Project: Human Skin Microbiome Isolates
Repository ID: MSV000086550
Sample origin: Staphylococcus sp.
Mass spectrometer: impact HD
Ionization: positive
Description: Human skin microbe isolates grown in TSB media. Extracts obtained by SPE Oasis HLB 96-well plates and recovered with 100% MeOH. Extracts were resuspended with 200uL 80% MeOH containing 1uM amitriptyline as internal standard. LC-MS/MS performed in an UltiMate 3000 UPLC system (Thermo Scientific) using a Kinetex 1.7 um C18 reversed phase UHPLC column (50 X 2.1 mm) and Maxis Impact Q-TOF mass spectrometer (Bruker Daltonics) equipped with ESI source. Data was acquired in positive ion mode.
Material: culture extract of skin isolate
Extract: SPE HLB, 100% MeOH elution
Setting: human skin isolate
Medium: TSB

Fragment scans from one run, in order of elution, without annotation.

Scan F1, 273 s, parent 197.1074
{"masses": [70.0272,72.0437,95.0158,98.0273,99.0337,100.0401,120.9982,124.0827,127.0586,137.0435,141.1099,149.0345,152.0829,153.0389,154.0471,155.0502,169.1098,197.1071], "heights": [464,242,106,604,47,88,221,461,46,82,63,68,50,89,999,56,428,519]}

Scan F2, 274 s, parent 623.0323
{"masses": [269.9219,289.9301,329.9479,331.9423,351.9499,353.9464,373.9546,393.9627,413.9707,415.9658,455.9815,457.9796,475.9901,477.9849,540.0033,541.0057,558.0154,623.0321], "heights": [42,59,39,114,79,50,39,197,131,128,176,61,190,362,999,85,310,874]}

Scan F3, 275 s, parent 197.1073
{"masses": [70.0263,72.0417,77.0035,95.0150,98.0258,100.0434,111.9958,120.9978,124.0817,137.0429,141.1127,149.0324,153.0401,154.0476,169.1101,180.0775,195.0922,197.1064], "heights": [670,67,60,234,774,187,90,444,710,128,190,135,152,999,471,64,132,502]}

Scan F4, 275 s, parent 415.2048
{"masses": [91.0188,107.0539,119.0549,120.0585,133.0362,135.0527], "heights": [36,138,999,158,22,148]}

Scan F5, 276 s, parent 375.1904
{"masses": [138.9938,154.9904,179.0300,195.0624,211.0591,212.0630,287.0963,302.1208,315.1291,319.1242,320.1281,343.1625,344.1659,345.1619,358.1867,359.1900,360.1877,375.1901], "heights": [26,54,86,50,204,30,41,73,27,114,26,684,183,39,981,297,69,999]}

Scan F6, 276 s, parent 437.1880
{"masses": [70.0263,110.0406,120.0495,129.0726,136.0469,183.1263,211.1255,217.1127,226.1361,358.1850,375.1914,397.1726,398.1760,399.1693,415.1844,416.1885,421.1802,437.1875], "heights": [45,55,46,70,60,45,50,37,37,44,69,999,267,42,216,58,46,895]}

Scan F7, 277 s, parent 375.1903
{"masses": [154.9903,179.0296,194.0555,195.0624,211.0587,212.0623,287.0970,302.1214,315.1289,319.1246,320.1276,343.1624,344.1662,345.1622,358.1867,359.1898,360.1872,375.1899], "heights": [51,90,20,37,191,30,35,73,21,109,25,648,177,44,961,272,61,999]}

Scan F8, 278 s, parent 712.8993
{"masses": [70.0267,86.0604,129.0731,176.0137,189.0642,201.1023,229.1002,231.0626,247.0578,258.0942,284.1461,286.1257,302.1040,318.0974,335.2086,336.2110,337.2245,417.1379], "heights": [120,222,301,269,151,499,145,551,173,193,112,129,142,114,999,283,523,387]}

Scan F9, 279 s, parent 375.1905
{"masses": [138.9939,148.9850,154.9901,179.0296,195.0622,211.0584,212.0627,287.0976,302.1217,319.1250,320.1279,343.1628,344.1646,345.1627,358.1868,359.1895,360.1875,375.1898], "heights": [30,28,53,128,55,156,27,38,84,100,29,723,216,47,999,228,70,868]}

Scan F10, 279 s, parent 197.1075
{"masses": [70.0258,72.0412,92.9850,98.0260,100.0436,109.0417,120.9982,124.0824,127.0563,137.0404,141.1115,142.1139,149.0331,153.0413,154.0477,169.1109,180.0819,197.1067], "heights": [326,67,106,750,95,80,100,640,72,68,216,63,85,226,999,424,139,596]}

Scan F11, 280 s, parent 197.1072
{"masses": [70.0273,72.0416,98.0258,99.0303,100.0417,111.9968,120.9993,124.0821,137.0455,141.1108,149.0806,151.0995,153.0396,154.0478,155.0508,169.1094,180.0809,197.1068], "heights": [448,167,608,55,125,80,65,455,46,169,57,83,211,999,60,321,123,290]}

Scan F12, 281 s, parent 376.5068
{"masses": [84.0450,120.0516,129.0716,130.9731,148.9859,154.9877,156.0523,167.0000,197.1082,211.0610,223.0301,251.1345,263.1252,318.2337,319.1226,343.1630,357.2677,358.1858], "heights": [147,121,188,540,360,115,120,91,96,228,330,177,155,108,133,301,111,999]}

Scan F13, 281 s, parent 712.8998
{"masses": [86.0612,129.0728,171.0529,176.0145,201.1024,219.0618,229.0997,231.0617,247.0576,258.0946,284.1443,286.1257,302.1025,342.1911,399.1245,417.1358,433.1325,530.2255], "heights": [511,335,189,351,541,187,322,999,484,193,210,198,519,169,202,564,178,171]}

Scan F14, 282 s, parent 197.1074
{"masses": [70.0263,72.0433,91.0184,95.0163,98.0260,98.9406,100.0436,105.0009,119.0216,120.9998,124.0826,137.0441,141.1123,153.0408,154.0484,155.0522,169.1099,197.1069], "heights": [403,144,117,67,522,128,113,220,89,62,459,109,88,227,999,84,375,368]}

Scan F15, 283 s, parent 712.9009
{"masses": [86.0611,129.0731,176.0135,187.1212,201.1031,203.0640,229.1008,231.0618,247.0561,258.0939,284.1454,286.1261,300.1414,302.1041,342.1911,385.2001,399.1286,417.1387], "heights": [586,634,434,235,728,230,444,999,413,329,512,459,197,509,262,212,212,713]}

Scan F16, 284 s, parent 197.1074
{"masses": [65.0004,70.0267,72.0425,76.9999,91.0194,95.0162,98.0267,100.0442,105.0010,119.0183,124.0826,141.1121,152.0793,153.0398,154.0476,155.0509,169.1108,197.1068], "heights": [49,393,229,135,286,65,576,141,698,462,411,181,56,150,999,77,220,419]}

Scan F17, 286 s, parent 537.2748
{"masses": [70.0264,84.0452,129.0734,136.0476,169.1108,197.1074,226.1365,263.1243,264.1276,326.1595,405.1541,423.1682,443.1695,461.1834,462.1866,463.1838,479.1939,480.1979], "heights": [74,41,43,49,41,36,69,157,34,42,81,66,115,999,321,35,283,91]}

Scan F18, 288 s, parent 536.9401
{"masses": [70.0268,116.0419,120.0506,129.0728,169.1097,181.0760,197.1080,226.1380,240.1187,263.1237,405.1625,423.1694,443.1737,461.1835,462.1864,463.1862,479.1922,480.1951], "heights": [61,42,48,79,59,42,41,80,44,227,50,43,169,999,195,59,271,42]}

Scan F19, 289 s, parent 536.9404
{"masses": [70.0267,84.0456,120.0498,129.0734,169.1094,240.1168,245.1108,263.1228,264.1230,326.1603,389.1693,405.1548,443.1704,461.1853,462.1919,463.1865,479.1975,534.3773], "heights": [144,93,109,189,78,84,100,672,106,116,80,72,310,999,209,83,307,96]}

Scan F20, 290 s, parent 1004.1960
{"masses": [150.9843,171.0507,184.0838,201.1065,212.0827,247.0910,327.1176,344.1464,345.1489,346.1475,362.0881,455.1942,509.1659,530.2239,644.2607,656.3217,911.0802,1004.1941], "heights": [32,33,67,28,139,60,185,999,205,28,34,29,75,41,45,43,45,81]}

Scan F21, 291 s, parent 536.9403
{"masses": [70.0266,84.0442,129.0726,169.1096,197.1069,217.1140,226.1362,263.1234,264.1251,389.1782,405.1615,423.1666,443.1721,461.1823,462.1873,479.1952,480.1959,534.3791], "heights": [91,76,88,93,59,47,41,283,63,45,61,46,281,999,249,230,72,52]}

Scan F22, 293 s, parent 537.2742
{"masses": [70.0262,84.0445,120.0524,129.0734,136.0468,169.1095,195.0894,197.1101,226.1348,263.1235,326.1604,389.1801,405.1600,423.1600,443.1704,461.1813,462.1846,479.1942], "heights": [143,83,134,184,104,213,75,65,136,407,99,64,112,69,304,999,229,192]}

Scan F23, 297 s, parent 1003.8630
{"masses": [120.0488,160.0170,212.0856,327.1197,344.1458,345.1480,357.2375,358.2413,389.1017,440.1244,458.1316,476.1374,571.2161,589.2291,657.3529,756.4276,864.3704,1003.8535], "heights": [101,93,260,207,999,228,347,88,172,92,258,178,233,121,116,105,89,167]}

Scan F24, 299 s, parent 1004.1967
{"masses": [150.9823,167.0572,188.0854,212.0824,247.0886,282.0926,327.1203,344.1467,345.1535,389.1029,458.1310,488.2965,571.2169,644.2645,756.4308,856.4152,1001.5266,1004.2015], "heights": [84,51,53,247,87,51,253,999,218,53,88,58,106,74,59,58,64,78]}

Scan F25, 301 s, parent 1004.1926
{"masses": [86.0614,129.0737,150.9827,184.0881,212.0839,247.0887,327.1273,341.1689,344.1467,345.1507,357.2396,362.0927,473.1962,509.1682,510.1750,513.2604,644.2634,1004.1934], "heights": [58,44,46,57,204,45,63,43,999,164,66,35,39,71,36,34,63,94]}

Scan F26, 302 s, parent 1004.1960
{"masses": [120.0506,150.9823,212.0817,247.0884,327.1196,344.0900,344.1452,345.1510,346.1538,362.0901,415.1895,589.2275,627.2375,644.2590,869.5280,883.4068,1001.5195,1004.1909], "heights": [72,110,222,119,214,58,999,222,60,48,55,43,44,91,50,52,50,87]}

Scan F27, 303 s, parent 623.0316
{"masses": [287.9331,289.9302,291.9236,331.9429,351.9502,353.9452,373.9562,393.9628,413.9702,415.9653,455.9818,457.9774,475.9894,477.9853,540.0037,541.0074,558.0139,623.0314], "heights": [56,85,46,122,100,47,51,261,169,152,218,70,240,387,999,95,345,872]}

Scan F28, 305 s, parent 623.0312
{"masses": [269.9227,287.9336,289.9294,331.9426,333.9389,351.9503,353.9463,393.9630,413.9701,415.9652,455.9817,457.9780,475.9892,477.9847,540.0033,541.0071,558.0146,623.0310], "heights": [47,53,68,117,49,99,51,258,144,138,211,66,241,378,999,99,303,800]}

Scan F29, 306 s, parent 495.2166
{"masses": [70.0261,105.0012,106.0040,154.9917,196.0696,211.0593,283.2495,327.2842,373.1829,374.1794,419.1793,439.1513,441.1584,475.1931,478.2105,479.2114,493.2684,495.2162], "heights": [26,619,51,31,40,170,40,40,25,54,29,128,25,58,40,35,36,999]}

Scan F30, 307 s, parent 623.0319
{"masses": [269.9219,289.9298,291.9252,331.9436,333.9392,351.9500,373.9554,393.9635,413.9703,415.9659,455.9816,457.9779,475.9895,477.9850,540.0037,541.0068,558.0156,623.0314], "heights": [54,78,49,126,49,99,55,242,143,157,228,71,252,419,999,99,367,878]}

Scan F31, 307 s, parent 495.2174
{"masses": [77.0016,105.0009,106.0033,110.0386,120.0506,130.9717,148.9843,211.0580,229.1376,419.1726,439.1521,478.2178,493.2947,495.2135], "heights": [54,657,124,72,71,59,51,235,52,50,206,74,67,999]}

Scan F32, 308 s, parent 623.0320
{"masses": [269.9215,289.9294,331.9432,351.9503,353.9454,373.9557,393.9624,395.9590,413.9700,415.9654,455.9819,457.9770,475.9896,477.9854,540.0038,541.0069,558.0153,623.0309], "heights": [47,68,116,89,49,42,238,46,140,160,202,67,234,356,999,92,324,835]}

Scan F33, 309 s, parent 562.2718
{"masses": [70.0257,84.0448,95.0514,120.0507,129.0720,130.9739,143.0545,148.9855,166.0652,169.1103,244.0668,283.2487,284.2520,285.2570,489.2202,507.2221,515.3619,562.2706], "heights": [24,24,22,62,28,70,36,40,27,22,52,999,212,30,53,31,24,33]}

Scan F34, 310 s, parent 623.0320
{"masses": [125.9624,289.9301,329.9476,331.9432,351.9507,353.9453,373.9550,393.9626,413.9695,415.9660,455.9822,457.9787,475.9898,477.9847,540.0035,541.0065,558.0151,623.0317], "heights": [46,81,48,124,99,49,45,229,143,145,212,64,240,368,999,88,305,781]}

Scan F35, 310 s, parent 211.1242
{"masses": [70.0271,72.0065,86.0616,98.0267,110.0273,114.0596,122.9945,127.0583,138.0989,153.0389,154.0478,166.0994,167.1271,183.1269,194.0974,197.1063,209.1082,211.1239], "heights": [832,78,286,859,79,174,80,73,671,81,999,121,66,317,106,82,105,881]}

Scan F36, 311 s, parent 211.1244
{"masses": [70.0266,86.0615,98.0266,110.0295,112.0031,114.0587,126.0497,127.0581,130.9720,138.1008,139.1034,150.0388,154.0485,155.1279,165.1160,166.1003,183.1265,211.1249], "heights": [399,210,592,69,64,286,62,66,87,382,66,90,999,217,52,79,182,657]}

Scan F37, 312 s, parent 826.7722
{"masses": [120.0503,165.0764,214.1328,233.0759,243.0626,253.1031,261.0746,274.0903,276.1214,300.0898,318.1016,415.1212,433.1333,580.2082,698.9016,755.4456,755.9496,811.9894], "heights": [556,162,181,194,411,222,538,450,373,310,314,526,999,329,386,237,175,221]}

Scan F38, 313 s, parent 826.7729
{"masses": [120.0498,243.0620,261.0743,274.0884,276.1179,300.0895,318.1019,341.1721,346.0945,415.1195,433.1326,580.2064,698.9027,699.4076,699.9055,755.9435,811.9913,812.4930], "heights": [548,306,421,494,187,209,169,169,175,339,999,305,173,145,149,210,163,170]}

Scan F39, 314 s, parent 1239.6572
{"masses": [129.0709,274.0887,318.1013,433.1346,434.1387,503.2971,552.2081,580.2057,581.1981,608.3374,727.2814,728.2878,855.3358,968.4269,1023.5778,1113.5928,1187.1277,1239.6569], "heights": [29,26,34,109,32,46,43,170,47,51,29,33,36,51,33,26,26,999]}

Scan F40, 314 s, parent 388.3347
{"masses": [70.0259,114.0602,129.0717,130.9714,132.0736,133.0795,148.9828,150.0857,169.1098,283.2488,284.2548,388.3312], "heights": [41,108,54,42,600,54,29,76,32,999,286,92]}

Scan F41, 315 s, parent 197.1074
{"masses": [70.0269,71.0296,72.0426,98.0262,111.9958,124.0824,125.0378,126.0492,135.0621,137.0440,141.1126,152.0811,153.0418,154.0479,169.1087,180.0793,197.1077], "heights": [449,48,116,354,92,337,42,44,44,65,110,42,159,999,272,72,294]}

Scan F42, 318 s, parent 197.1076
{"masses": [70.0263,72.0423,91.0179,98.0266,98.9423,99.0307,100.0416,109.0438,111.9949,124.0827,137.0420,141.1104,153.0411,154.0473,155.0505,169.1087,180.0790,197.1068], "heights": [538,235,48,687,55,49,97,54,71,340,115,88,210,999,102,300,110,365]}

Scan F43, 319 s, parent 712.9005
{"masses": [86.0606,120.0506,129.0730,176.0143,187.1216,199.1606,201.1025,229.1000,231.0620,247.0572,258.0938,275.1917,284.1459,300.1419,302.1034,399.1249,417.1362,530.2253], "heights": [459,238,300,185,198,161,497,311,999,222,172,190,318,182,373,201,557,200]}

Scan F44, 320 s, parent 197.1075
{"masses": [70.0268,71.0292,72.0425,98.0273,100.0417,110.0315,111.9972,124.0823,126.0484,132.9307,137.0429,141.1114,153.0412,154.0479,155.0499,169.1107,180.0808,197.1071], "heights": [466,63,200,485,111,51,58,466,55,65,73,148,107,999,51,303,52,435]}

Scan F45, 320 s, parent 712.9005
{"masses": [86.0612,120.0514,129.0738,159.0662,176.0155,201.1031,229.1017,231.0625,247.0593,258.0936,284.1467,286.1254,300.1422,302.1035,399.1237,417.1361,433.1347,530.2294], "heights": [317,167,355,110,160,532,205,999,172,249,183,156,108,429,134,508,111,118]}

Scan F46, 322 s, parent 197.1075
{"masses": [70.0266,72.0442,98.0263,98.9398,100.0408,111.9958,124.0821,126.0517,137.0452,141.1103,153.0372,154.0486,169.1103,180.0801,197.1072], "heights": [520,197,485,55,116,102,465,96,54,156,63,999,436,81,427]}

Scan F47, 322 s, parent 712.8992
{"masses": [86.0609,120.0503,129.0732,199.1588,201.1017,203.0660,229.0996,231.0616,232.0650,247.0570,258.0938,284.1463,286.1237,300.1441,302.1050,399.1239,417.1372,530.2230], "heights": [550,319,293,237,564,163,368,999,209,216,210,243,208,188,430,198,529,247]}

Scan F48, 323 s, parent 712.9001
{"masses": [86.0605,120.0495,129.0738,176.0143,187.1236,194.9796,199.1603,201.1022,203.0629,229.0991,231.0612,247.0569,258.0916,300.1452,302.1040,399.1268,417.1375,530.2198], "heights": [671,237,309,180,216,200,200,598,153,359,999,291,169,183,403,200,479,189]}

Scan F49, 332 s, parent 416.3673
{"masses": [81.0332,127.0621,283.2490,284.2531,297.2659,298.2682,299.2680,416.3673], "heights": [22,25,642,140,999,225,24,94]}

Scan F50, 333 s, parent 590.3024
{"masses": [116.0414,166.9981,244.0683,267.0669,311.2836,312.2874,313.2956,339.2357,510.3317,511.3522,547.2820], "heights": [34,36,42,38,999,220,54,34,34,42,71]}

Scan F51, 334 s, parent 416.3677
{"masses": [97.0668,109.0682,283.2495,284.2535,285.2554,297.2658,298.2674,299.2739,416.3634], "heights": [23,26,999,198,36,894,260,38,118]}

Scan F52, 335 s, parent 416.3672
{"masses": [119.0529,283.2500,284.2519,297.2653,298.2662,416.3658], "heights": [64,999,248,900,277,102]}

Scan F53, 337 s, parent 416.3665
{"masses": [283.2494,284.2529,297.2667,298.2679,311.2831,416.3628], "heights": [999,193,245,55,42,51]}

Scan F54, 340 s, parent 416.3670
{"masses": [86.0611,88.0409,95.0516,114.0589,119.0563,132.0736,133.0772,150.0847,251.0297,283.2524,284.2490,297.2668,307.0975,311.2835,312.2852,313.2873,416.3666], "heights": [27,40,21,78,35,891,76,77,100,60,21,40,35,999,286,30,278]}

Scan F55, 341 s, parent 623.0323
{"masses": [269.9217,289.9303,290.9153,291.9250,331.9430,351.9504,393.9630,413.9705,415.9667,455.9818,457.9782,475.9897,477.9851,540.0041,541.0057,558.0150,620.4444,623.0319], "heights": [45,72,49,50,119,96,219,173,139,204,70,232,355,999,82,336,50,813]}

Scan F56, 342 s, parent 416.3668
{"masses": [88.0418,114.0605,123.0118,132.0733,133.0764,150.0864,251.0309,283.2478,307.0990,311.2826,312.2871,416.3674], "heights": [44,44,33,899,43,103,223,36,69,999,249,173]}

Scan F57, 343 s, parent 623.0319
{"masses": [269.9225,289.9294,290.9151,329.9478,331.9433,351.9485,353.9450,393.9631,413.9696,415.9645,455.9828,457.9779,475.9892,477.9851,540.0035,541.0059,558.0148,623.0316], "heights": [49,84,49,47,130,88,48,215,143,134,215,69,239,404,999,103,329,898]}

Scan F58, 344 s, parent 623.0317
{"masses": [289.9298,291.9243,329.9465,331.9428,351.9494,353.9459,393.9630,395.9585,413.9699,415.9660,455.9828,457.9783,475.9901,477.9846,540.0036,541.0074,558.0144,623.0315], "heights": [80,43,43,120,98,50,220,46,149,141,186,63,216,382,999,99,319,842]}

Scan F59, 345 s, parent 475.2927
{"masses": [174.9906,251.0303,252.0340,269.0428,307.0965,308.1005,363.1619,364.1654,365.1638,419.2293], "heights": [20,999,137,21,725,162,511,170,31,32]}

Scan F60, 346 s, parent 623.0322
{"masses": [269.9229,289.9296,291.9251,331.9422,351.9509,353.9453,393.9627,395.9568,413.9689,415.9661,455.9818,457.9783,475.9895,477.9844,540.0034,541.0058,558.0140,623.0314], "heights": [44,71,41,101,89,39,208,37,123,118,178,61,211,354,999,92,315,880]}

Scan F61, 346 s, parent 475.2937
{"masses": [147.0917,174.9933,251.0307,252.0341,269.0435,307.0961,308.1013,311.2772,363.1629,364.1668,419.2273], "heights": [21,20,999,141,21,779,205,21,521,153,32]}

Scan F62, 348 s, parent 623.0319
{"masses": [125.9627,274.9179,287.9330,289.9301,331.9422,333.9374,351.9506,393.9627,413.9701,415.9666,455.9831,457.9795,475.9902,477.9849,540.0032,541.0068,558.0152,623.0316], "heights": [46,38,40,64,116,39,93,238,143,125,198,50,229,380,999,86,296,856]}

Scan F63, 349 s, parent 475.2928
{"masses": [251.0307,252.0345,269.0436,307.0968,308.0999,363.1630,364.1661,419.2259], "heights": [999,152,29,856,189,608,170,34]}

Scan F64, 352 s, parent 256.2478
{"masses": [71.0476,88.0413,95.0510,102.0589,116.0762,130.0957,130.9747,144.1124,256.2475], "heights": [24,149,27,119,48,48,23,44,999]}

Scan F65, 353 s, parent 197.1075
{"masses": [70.0261,72.0425,98.0271,124.0822,126.0493,137.0426,141.1124,153.0395,154.0479,155.0503,169.1089,180.0766,195.0969,197.1079], "heights": [247,115,417,208,75,70,155,128,999,78,176,48,42,444]}

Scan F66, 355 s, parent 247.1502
{"masses": [70.0273,98.0255,103.0219,107.0276,120.0499,124.0569,148.0587,154.0480,165.0877,172.0864,245.1121], "heights": [75,199,55,76,286,999,188,280,123,66,74]}

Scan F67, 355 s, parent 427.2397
{"masses": [171.0438,183.1266,188.9949,299.2496,301.1282,311.2825,312.2838,315.1092,427.2411], "heights": [35,44,76,58,49,999,155,59,231]}

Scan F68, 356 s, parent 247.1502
{"masses": [70.0256,98.0275,107.0254,120.0506,124.0567,148.0565,154.0478,165.0891,172.0845], "heights": [77,62,51,294,999,70,323,77,69]}

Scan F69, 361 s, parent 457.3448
{"masses": [181.0577,237.1028,455.2459,457.3472], "heights": [39,48,49,999]}

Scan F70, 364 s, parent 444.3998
{"masses": [226.1009,311.2815,312.2838,313.2874,325.2987,444.3994], "heights": [27,999,310,26,107,69]}

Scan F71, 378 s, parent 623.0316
{"masses": [287.9334,289.9302,290.9142,329.9461,331.9432,351.9501,393.9628,395.9598,413.9696,415.9652,455.9825,457.9773,475.9890,477.9850,540.0040,541.0055,558.0146,623.0316], "heights": [60,98,55,54,135,117,271,59,166,158,227,65,249,395,999,105,361,834]}

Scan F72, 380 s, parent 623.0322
{"masses": [269.9235,289.9308,290.9148,331.9436,333.9379,351.9511,353.9463,393.9627,413.9706,415.9659,455.9828,457.9776,475.9902,477.9849,540.0041,541.0057,558.0146,623.0315], "heights": [50,68,51,132,48,102,49,247,169,160,219,70,234,375,999,85,346,809]}

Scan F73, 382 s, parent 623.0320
{"masses": [269.9232,289.9302,291.9265,331.9432,333.9401,351.9505,353.9457,393.9629,413.9698,415.9655,455.9825,457.9785,475.9893,477.9846,540.0039,541.0053,558.0153,623.0316], "heights": [48,85,52,132,49,102,61,267,154,139,206,70,230,398,999,80,322,791]}

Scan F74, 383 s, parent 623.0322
{"masses": [287.9334,289.9313,329.9476,331.9431,351.9505,353.9450,373.9564,393.9628,413.9705,415.9651,455.9828,457.9777,475.9896,477.9853,540.0037,541.0059,558.0154,623.0313], "heights": [50,83,52,138,101,59,56,257,163,143,203,66,259,392,999,86,323,846]}
